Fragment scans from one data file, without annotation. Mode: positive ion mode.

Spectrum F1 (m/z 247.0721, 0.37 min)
70.0287	5
113.0345	100

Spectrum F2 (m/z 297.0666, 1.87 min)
73.7467	89
89.9143	100
123.3548	91
127.8532	80
160.7079	76
187.3530	99
220.0492	94
270.4329	74

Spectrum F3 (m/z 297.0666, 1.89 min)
84.9589	55
179.0889	50
206.7671	48
206.7896	58
220.0597	100
281.2202	62

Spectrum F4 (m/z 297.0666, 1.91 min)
72.9935	21
77.8224	20
85.7557	20
97.5272	24
100.8223	24
132.0155	20
217.3064	100
217.3283	25

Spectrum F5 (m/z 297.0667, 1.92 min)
52.9223	100
62.9988	100
64.9012	99
139.9676	97

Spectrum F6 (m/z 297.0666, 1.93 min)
53.2125	79
65.1436	90
66.5828	78
73.8533	77
110.3543	81
125.1364	94
212.5654	81
214.1110	84
220.0702	100

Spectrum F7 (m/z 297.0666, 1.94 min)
82.0227	63
110.9806	68
173.8194	64
211.1707	71
220.0616	100

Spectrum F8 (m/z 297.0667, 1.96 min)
56.7813	75
71.5791	75
75.4391	65
116.6410	71
177.9650	86
179.7620	80
203.4318	87
220.0635	100
255.7679	87

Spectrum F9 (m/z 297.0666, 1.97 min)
64.4584	20
95.7319	22
97.2089	25
108.0501	20
108.1104	23
112.3120	25
217.3074	100
274.5261	27
291.5265	28

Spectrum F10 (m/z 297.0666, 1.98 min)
72.3310	77
73.1718	83
90.1479	73
90.5834	83
101.8961	78
115.3712	100
208.5468	89
220.0534	100

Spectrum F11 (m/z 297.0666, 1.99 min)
51.9785	68
108.9848	68
220.0712	100
276.7244	75

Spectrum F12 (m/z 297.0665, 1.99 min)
71.5793	23
73.9138	26
75.0214	23
89.7194	23
96.3782	24
217.3168	100
